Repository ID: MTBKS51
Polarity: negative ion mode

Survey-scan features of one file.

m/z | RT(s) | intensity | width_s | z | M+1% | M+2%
341.112 | 121 | 1.8e1 | 3 | - | - | -
502.962 | 121 | 1.3e1 | 4 | - | - | -
620.006 | 121 | 1.1e1 | 6 | - | - | -
839.280 | 122 | 1.3e1 | 4 | - | - | -
103.921 | 122 | 1.1e1 | 10 | - | - | -
941.302 | 122 | 2.5e1 | 5 | - | - | -
114.061 | 122 | 1.7e1 | 3 | - | - | -
113.027 | 122 | 7.1e0 | 4 | - | - | -
162.062 | 123 | 3.2e1 | 2 | - | - | -
116.931 | 123 | 1.6e1 | 7 | - | - | -
145.937 | 123 | 8.1e0 | 7 | - | - | -
130.088 | 123 | 4.6e1 | 5 | - | - | -
1466.443 | 124 | 8.1e0 | 4 | 2 | 238 | -
1007.304 | 125 | 1.7e1 | 4 | - | - | -
645.190 | 126 | 7.5e1 | 4 | - | - | -
646.185 | 126 | 1.8e1 | 4 | - | - | -
102.952 | 126 | 2.2e1 | 15 | - | - | -
134.990 | 126 | 1.1e1 | 4 | - | - | -
620.034 | 126 | 1.0e1 | 6 | - | - | -
1314.362 | 126 | 5.1e0 | 4 | - | - | -
1324.424 | 127 | 9.1e0 | 3 | - | - | -
685.198 | 128 | 1.8e1 | 5 | - | - | -
152.906 | 128 | 1.3e1 | 6 | - | - | -
565.047 | 128 | 1.4e1 | 10 | - | - | -
1417.500 | 129 | 7.1e0 | 4 | - | - | -
341.107 | 130 | 4.9e1 | 3 | - | - | -
162.983 | 130 | 6.2e0 | 4 | - | - | -
178.979 | 131 | 9.1e0 | 7 | - | - | -
103.924 | 131 | 1.3e1 | 4 | - | - | -
161.049 | 132 | 2.8e1 | 3 | - | - | -
113.026 | 132 | 1.3e1 | 4 | - | - | -
453.954 | 132 | 1.2e1 | 3 | - | - | -
101.026 | 132 | 1.1e1 | 4 | - | - | -
146.940 | 132 | 7.1e0 | 3 | - | - | -
116.931 | 133 | 1.7e1 | 6 | - | - | -
447.997 | 133 | 2.8e1 | 2 | - | - | -
135.045 | 133 | 1.9e1 | 3 | - | - | -
620.017 | 133 | 9.1e0 | 5 | - | - | -
689.094 | 135 | 4.8e1 | 5 | - | - | -
786.058 | 135 | 6.2e1 | 5 | - | - | -
635.964 | 135 | 5.1e1 | 6 | - | - | -
795.017 | 135 | 4.4e1 | 4 | - | - | -
1180.074 | 136 | 5.2e1 | 3 | - | - | -
178.987 | 136 | 3.6e1 | 4 | - | - | -
470.017 | 136 | 6.9e1 | 5 | - | - | -
1169.078 | 136 | 6.8e1 | 5 | - | - | -
1136.190 | 136 | 5.9e1 | 3 | - | - | -
1137.177 | 136 | 5.5e1 | 3 | - | - | -
849.026 | 136 | 3.7e1 | 4 | - | - | -
375.783 | 136 | 3.5e1 | 4 | - | - | -
375.961 | 136 | 3.2e1 | 5 | - | - | -
163.066 | 136 | 2.8e1 | 3 | - | - | -
1583.096 | 136 | 1.7e1 | 5 | - | - | -
1571.162 | 137 | 7.3e1 | 3 | - | - | -
1278.071 | 137 | 7.1e1 | 2 | - | - | -
1517.161 | 137 | 6.4e1 | 4 | - | - | -
1624.083 | 137 | 5.7e1 | 3 | - | - | -
1492.199 | 137 | 5.5e1 | 2 | - | - | -
1254.017 | 137 | 5.1e1 | 4 | - | - | -
762.119 | 137 | 5.0e1 | 4 | - | - | -
1201.120 | 137 | 4.2e1 | 2 | - | - | -
289.953 | 137 | 3.7e1 | 4 | - | - | -
404.034 | 137 | 3.4e1 | 3 | - | - | -
1704.086 | 137 | 1.9e1 | 3 | - | - | -
897.980 | 137 | 7.0e1 | 2 | - | - | -
1158.107 | 137 | 6.4e1 | 4 | - | - | -
1140.133 | 137 | 6.3e1 | 5 | - | - | -
1919.174 | 137 | 4.7e1 | 3 | - | - | -
128.937 | 137 | 4.4e1 | 3 | - | - | -
145.054 | 137 | 4.1e1 | 5 | - | - | -
566.072 | 137 | 3.8e1 | 5 | - | - | -
176.006 | 137 | 3.5e1 | 5 | - | - | -
101.028 | 137 | 2.5e1 | 6 | - | - | -
370.026 | 137 | 2.1e1 | 5 | - | - | -
489.967 | 137 | 2.0e1 | 4 | - | - | -
1175.765 | 137 | 1.4e1 | 5 | - | - | -
276.994 | 138 | 4.5e1 | 3 | - | - | -
1362.162 | 138 | 1.8e1 | 2 | - | - | -
794.024 | 138 | 5.8e1 | 5 | - | - | -
898.978 | 139 | 5.5e1 | 5 | - | - | -
522.938 | 139 | 2.8e1 | 5 | - | - | -
803.017 | 140 | 7.3e1 | 3 | - | - | -
388.049 | 140 | 5.1e1 | 5 | - | - | -
375.409 | 140 | 3.6e1 | 2 | - | - | -
466.976 | 140 | 2.1e1 | 3 | - | - | -
442.978 | 140 | 6.1e1 | 6 | - | - | -
522.923 | 140 | 4.4e1 | 8 | - | - | -
152.899 | 140 | 4.4e1 | 3 | - | - | -
345.921 | 140 | 4.0e1 | 6 | - | - | -
472.967 | 140 | 4.0e1 | 4 | - | - | -
183.021 | 141 | 1.8e1 | 11 | - | - | -
912.187 | 142 | 4.5e1 | 4 | - | - | -
116.933 | 142 | 1.5e1 | 4 | - | - | -
592.056 | 142 | 4.3e1 | 3 | - | - | -
370.021 | 142 | 8.1e0 | 6 | - | - | -
113.027 | 142 | 5.1e0 | 4 | - | - | -
160.895 | 143 | 6.3e0 | 5 | - | - | -
161.050 | 144 | 8.5e0 | 4 | - | - | -
544.048 | 144 | 5.1e0 | 4 | - | - | -
229.020 | 144 | 9.2e0 | 6 | - | - | -
612.163 | 144 | 7.1e0 | 5 | - | - | -
163.044 | 145 | 4.7e1 | 3 | - | - | -
102.954 | 145 | 2.2e1 | 8 | - | - | -
142.952 | 145 | 8.9e0 | 4 | - | - | -
103.920 | 145 | 7.1e0 | 4 | - | - | -
534.106 | 146 | 4.1e1 | 4 | - | - | -
440.020 | 147 | 1.9e1 | 3 | - | - | -
156.895 | 147 | 7.1e0 | 5 | - | - | -
161.048 | 147 | 2.5e1 | 4 | - | - | -
101.029 | 147 | 2.0e1 | 4 | - | - | -
406.073 | 147 | 1.2e1 | 3 | - | - | -
404.078 | 148 | 7.2e1 | 3 | - | - | -
102.951 | 149 | 2.0e1 | 9 | - | - | -
162.897 | 149 | 9.9e0 | 4 | - | - | -
115.926 | 149 | 5.1e0 | 6 | - | - | -
611.161 | 149 | 1.2e1 | 5 | - | - | -
156.904 | 150 | 9.1e0 | 5 | - | - | -
229.025 | 150 | 6.1e0 | 4 | - | - | -
388.036 | 150 | 2.6e1 | 5 | - | - | -
173.875 | 151 | 1.1e1 | 4 | - | - | -
466.053 | 151 | 4.1e1 | 2 | - | - | -
113.025 | 151 | 5.1e0 | 4 | - | - | -
504.093 | 153 | 2.6e1 | 3 | - | - | -
146.944 | 153 | 9.1e0 | 7 | - | - | -
118.996 | 153 | 6.1e0 | 7 | - | - | -
152.900 | 153 | 1.3e1 | 9 | - | - | -
103.924 | 153 | 1.3e1 | 11 | - | - | -
103.057 | 154 | 1.1e1 | 4 | - | - | -
538.124 | 154 | 7.1e0 | 4 | - | - | -
164.074 | 154 | 5.0e1 | 4 | - | - | -
493.021 | 155 | 5.4e1 | 4 | - | - | -
534.101 | 155 | 3.7e1 | 3 | - | - | -
461.035 | 155 | 3.6e1 | 5 | - | - | -
462.038 | 155 | 2.7e1 | 3 | - | - | -
271.012 | 155 | 2.0e1 | 3 | - | - | -
176.037 | 155 | 2.0e1 | 4 | - | - | -
285.025 | 155 | 1.2e1 | 3 | - | - | -
159.898 | 156 | 6.1e0 | 4 | - | - | -
183.017 | 157 | 1.5e1 | 5 | - | - | -
206.978 | 157 | 9.1e0 | 3 | - | - | -
114.060 | 158 | 3.4e1 | 4 | - | - | -
156.070 | 158 | 1.7e1 | 6 | - | - | -
156.891 | 158 | 5.1e0 | 7 | - | - | -
167.039 | 159 | 2.4e1 | 2 | - | - | -
459.999 | 160 | 6.1e1 | 3 | - | - | -
153.021 | 160 | 3.4e1 | 3 | - | - | -
152.015 | 160 | 2.5e1 | 3 | - | - | -
437.000 | 160 | 8.1e0 | 2 | - | - | -
403.051 | 161 | 2.3e1 | 4 | - | - | -
108.025 | 161 | 1.2e1 | 4 | - | - | -
376.051 | 161 | 1.3e1 | 3 | - | - | -
421.138 | 162 | 6.7e1 | 3 | - | - | -
164.900 | 163 | 5.8e0 | 6 | - | - | -
727.202 | 164 | 4.6e1 | 3 | - | - | -
768.163 | 165 | 3.7e1 | 6 | - | - | -
145.933 | 165 | 9.1e0 | 7 | - | - | -
374.044 | 165 | 4.1e1 | 4 | - | - | -
611.152 | 166 | 1.3e1 | 6 | - | - | -
112.988 | 166 | 6.1e0 | 9 | - | - | -
183.019 | 166 | 2.0e1 | 10 | - | - | -
102.950 | 168 | 1.7e1 | 16 | - | - | -
162.984 | 168 | 1.3e1 | 5 | - | - | -
146.942 | 168 | 6.2e0 | 10 | - | - | -
160.896 | 168 | 5.1e0 | 6 | - | - | -
161.085 | 169 | 3.6e1 | 2 | - | - | -
503.931 | 170 | 1.1e1 | 3 | - | - | -
359.016 | 170 | 3.5e1 | 3 | - | - | -
116.931 | 171 | 2.4e1 | 11 | 1 | 17 | -
359.109 | 172 | 4.3e1 | 4 | - | - | -
353.101 | 172 | 7.0e1 | 3 | - | - | -
579.012 | 172 | 3.7e1 | 4 | - | - | -
152.902 | 172 | 1.8e1 | 6 | - | - | -
453.048 | 172 | 9.1e0 | 5 | - | - | -
119.000 | 172 | 7.1e0 | 4 | - | - | -
153.062 | 173 | 1.3e1 | 3 | - | - | -
134.994 | 174 | 6.1e0 | 6 | - | - | -
385.111 | 175 | 1.7e1 | 3 | - | - | -
146.938 | 175 | 1.0e1 | 4 | - | - | -
137.012 | 175 | 5.1e1 | 62 | - | - | -
102.953 | 175 | 1.9e1 | 4 | - | - | -
456.032 | 178 | 1.7e1 | 4 | - | - | -
374.046 | 178 | 1.0e1 | 3 | - | - | -
728.195 | 179 | 6.5e1 | 3 | - | - | -
1114.261 | 179 | 3.5e1 | 4 | - | - | -
464.070 | 179 | 1.9e1 | 3 | - | - | -
795.102 | 179 | 7.2e1 | 3 | - | - | -
152.897 | 179 | 2.9e1 | 4 | - | - | -
536.946 | 179 | 1.3e1 | 4 | - | - | -
418.042 | 180 | 3.6e1 | 4 | - | - | -
1153.439 | 180 | 1.6e1 | 3 | - | - | -
322.101 | 182 | 4.6e1 | 3 | - | - | -
115.925 | 182 | 7.8e0 | 14 | - | - | -
178.976 | 183 | 8.1e0 | 4 | - | - | -
397.176 | 184 | 3.5e1 | 2 | - | - | -
206.973 | 184 | 1.4e1 | 3 | - | - | -
101.944 | 185 | 5.1e0 | 3 | - | - | -
102.951 | 186 | 2.1e1 | 12 | - | - | -
553.117 | 187 | 2.3e1 | 3 | - | - | -
183.018 | 187 | 1.7e1 | 15 | - | - | -
478.075 | 187 | 1.3e1 | 5 | - | - | -
